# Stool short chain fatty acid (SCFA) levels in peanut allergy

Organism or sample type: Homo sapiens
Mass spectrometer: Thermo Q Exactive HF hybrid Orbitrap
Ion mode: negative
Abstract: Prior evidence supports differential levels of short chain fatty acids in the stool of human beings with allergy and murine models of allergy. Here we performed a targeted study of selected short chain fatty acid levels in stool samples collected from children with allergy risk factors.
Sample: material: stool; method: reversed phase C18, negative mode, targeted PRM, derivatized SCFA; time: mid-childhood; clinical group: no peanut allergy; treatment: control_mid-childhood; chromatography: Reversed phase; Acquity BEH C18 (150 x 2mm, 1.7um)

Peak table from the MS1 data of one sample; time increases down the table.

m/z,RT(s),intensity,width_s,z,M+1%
161.0550,304,2.2e4,7,-,-
358.1272,304,2.0e4,5,-,-
206.0758,304,1.9e4,7,-,-
202.0831,304,1.8e4,4,-,-
163.0697,304,1.7e4,4,-,-
340.1163,304,1.7e4,6,-,-
310.1160,304,1.7e4,5,-,-
329.1007,304,1.7e4,5,-,-
152.0014,304,1.7e4,5,-,-
238.0733,304,1.6e4,3,-,-
195.9765,304,1.4e4,8,-,-
169.0723,304,4.4e4,38,-,-
303.0849,304,3.2e4,38,-,-
277.0942,304,2.1e4,4,-,-
212.9825,304,2.0e4,6,-,-
181.0360,304,1.9e4,9,-,-
180.9574,304,1.8e4,3,-,-
325.1168,304,1.6e4,5,-,-
320.1002,304,1.6e4,6,-,-
231.0630,304,1.5e4,4,-,-
260.0901,304,1.5e4,3,-,-
182.9211,304,2.2e4,18,-,-
347.1111,304,1.5e4,7,-,-
208.9339,305,1.9e4,3,-,-
226.0579,305,1.8e4,2,-,-
244.0947,305,1.7e4,2,-,-
333.0955,305,1.7e4,2,-,-
199.9808,305,1.7e4,3,-,-
228.0987,305,1.6e4,3,-,-
217.8652,305,1.5e4,2,-,-
257.8192,305,2.7e4,21,-,-
246.8864,305,2.1e4,10,-,-
289.9368,305,1.9e4,12,-,-
170.8701,305,1.5e4,2,-,-
265.9106,306,1.5e4,2,-,-
208.9336,306,1.8e4,2,-,-
288.9366,307,1.9e4,6,-,-
188.0665,307,2.2e4,2,-,-
303.0849,307,2.1e4,34,-,-
188.0823,307,2.0e4,1,-,-
205.0839,307,1.8e4,9,-,-
342.1321,307,1.8e4,7,-,-
271.9212,307,1.4e4,3,-,-
229.9369,307,1.3e4,2,-,-
255.8221,307,2.6e4,35,-,-
306.1210,307,1.4e4,2,-,-
258.1109,307,1.7e4,3,-,-
195.0599,307,1.7e4,3,-,-
206.0931,307,1.5e4,3,-,-
208.9338,308,2.2e4,2,-,-
238.0733,308,2.1e4,5,-,-
281.1005,308,2.0e4,6,-,-
318.0957,308,2.0e4,9,-,-
272.1155,308,1.9e4,4,-,-
323.1111,308,1.9e4,14,-,-
181.0360,308,1.8e4,3,-,-
174.0511,308,1.7e4,3,-,-
156.0486,308,1.7e4,2,-,-
358.1272,308,1.6e4,2,-,-
326.1009,308,1.5e4,3,-,-
302.0898,308,1.3e4,3,-,-
275.8797,308,1.8e4,5,-,-
150.9460,308,1.8e4,10,-,-
333.0955,308,1.7e4,2,-,-
256.0689,308,1.4e4,3,-,-
270.0555,308,2.2e4,4,-,-
346.1271,308,1.8e4,8,-,-
186.0435,308,1.8e4,9,-,-
192.0602,308,1.6e4,5,-,-
340.1165,309,2.1e4,6,-,-
203.0762,309,2.0e4,7,-,-
188.0667,309,2.0e4,5,-,-
270.0846,309,1.9e4,9,-,-
262.9118,309,1.8e4,8,-,-
161.0555,309,2.5e4,7,-,-
171.0767,309,1.8e4,4,-,-
267.1100,309,1.8e4,1,-,-
296.1266,309,1.5e4,3,-,-
205.9374,309,2.7e4,7,-,-
170.8701,309,1.7e4,2,-,-
152.0014,310,1.9e4,6,-,-
168.9886,310,1.6e4,3,-,-
163.0697,310,1.5e4,3,-,-
294.9534,310,2.0e4,19,-,-
208.9338,310,2.2e4,5,-,-
199.8990,310,1.5e4,5,-,-
289.0945,311,3.8e4,5,-,-
219.0996,311,2.0e4,23,-,-
160.0144,311,1.8e4,3,-,-
275.1265,311,1.8e4,3,-,-
212.9826,311,1.7e4,3,-,-
324.1217,311,1.7e4,4,-,-
254.1048,311,1.7e4,2,-,-
295.1162,311,1.7e4,1,-,-
258.0634,311,1.6e4,2,-,-
203.0337,311,1.4e4,3,-,-
228.0523,311,2.5e4,11,-,-
188.0667,311,2.2e4,5,-,-
280.0688,311,2.0e4,10,-,-
171.0305,311,1.9e4,7,-,-
173.0228,311,1.8e4,3,-,-
329.1008,311,1.7e4,6,-,-
176.9596,311,1.7e4,16,-,-
254.0788,311,1.5e4,3,-,-
322.1161,311,1.5e4,2,-,-
306.0845,312,1.8e4,6,-,-
271.9212,312,1.5e4,3,-,-
256.0689,312,1.5e4,2,-,-
166.0726,312,2.5e4,86,-,-
344.1115,312,2.1e4,10,-,-
243.0887,312,2.0e4,12,-,-
221.0789,312,2.0e4,15,-,-
270.0848,312,1.9e4,2,-,-
156.0769,312,1.9e4,18,-,-
214.0467,312,1.9e4,2,-,-
259.0839,312,1.7e4,7,-,-
217.0496,312,1.7e4,9,-,-
156.9398,312,1.5e4,3,-,-
272.1156,312,1.4e4,1,-,-
330.1323,312,1.9e4,10,-,-
250.0582,312,1.8e4,1,-,-
313.1168,312,1.7e4,5,-,-
333.1320,312,1.4e4,3,-,-
186.0436,312,1.7e4,2,-,-
214.0388,312,1.6e4,4,-,-
275.8797,312,1.5e4,2,-,-
161.0550,313,2.2e4,11,-,-
163.0697,313,1.9e4,13,-,-
174.0513,313,1.8e4,6,-,-
181.0360,313,1.6e4,10,-,-
178.0808,313,1.7e4,10,-,-
217.8652,313,1.6e4,6,-,-
187.0386,313,1.9e4,17,-,-
246.8864,313,1.6e4,5,-,-
334.1273,314,1.6e4,2,-,-
260.0902,314,1.4e4,2,-,-
283.1054,314,1.6e4,3,-,-
156.9398,314,1.4e4,2,-,-
258.0634,314,1.6e4,2,-,-
248.9000,314,1.4e4,2,-,-
216.9369,315,1.9e4,4,-,-
289.9368,315,1.8e4,25,-,-
174.8864,315,1.8e4,19,-,-
255.1100,315,1.4e4,3,-,-
191.9457,315,2.1e4,48,-,-
150.9459,315,1.6e4,2,-,-
263.1038,315,3.6e4,57,-,-
211.0622,315,2.1e4,10,-,-
325.1168,315,1.7e4,5,-,-
202.0831,315,1.5e4,2,-,-
272.1155,315,1.5e4,3,-,-
163.0271,315,1.4e4,2,-,-
256.0688,315,1.2e4,3,-,-
161.0559,316,2.1e4,4,-,-
195.0599,316,1.5e4,2,-,-
205.0839,316,2.0e4,30,-,-
188.0661,316,2.1e4,9,-,-
176.9596,316,2.0e4,1,-,-
186.0435,316,1.9e4,6,-,-
176.0934,316,1.8e4,3,-,-
261.0994,317,1.8e4,2,-,-
275.8797,317,1.8e4,4,-,-
340.1164,317,1.7e4,3,-,-
170.0119,318,2.3e4,14,-,-
172.0718,318,2.2e4,1,-,-
218.0336,318,1.8e4,6,-,-
193.0361,318,1.7e4,3,-,-
232.9443,318,1.7e4,16,-,-
295.1053,318,1.6e4,1,-,-
228.0988,318,1.6e4,2,-,-
188.0823,318,2.3e4,41,-,-
284.1002,318,2.0e4,3,-,-
215.0786,318,1.9e4,17,-,-
226.9273,318,1.8e4,22,-,-
326.1009,318,1.8e4,3,-,-
329.1007,318,1.7e4,5,-,-
238.0733,318,1.7e4,5,-,-
270.0847,318,1.7e4,2,-,-
306.0846,318,1.7e4,3,-,-
236.1151,318,1.7e4,4,-,-
174.0506,318,1.6e4,3,-,-
195.9765,318,1.5e4,6,-,-
206.0931,318,1.9e4,3,-,-
156.0769,318,1.9e4,27,-,-
296.1266,318,1.8e4,7,-,-
280.0954,318,1.6e4,6,-,-
208.9339,318,2.1e4,5,-,-
192.0601,318,1.9e4,4,-,-
275.1265,318,1.8e4,4,-,-
222.0518,318,1.7e4,5,-,-
321.0373,319,2.1e4,4,-,-
262.0710,319,2.3e4,3,-,-
228.0522,319,2.3e4,2,-,-
152.0014,319,2.0e4,9,-,-
206.0758,319,1.9e4,11,-,-
309.0955,319,1.8e4,2,-,-
189.0890,319,1.8e4,3,-,-
257.9581,319,1.7e4,12,-,-
322.1157,319,1.6e4,2,-,-
408.0013,319,2.3e4,3,-,-
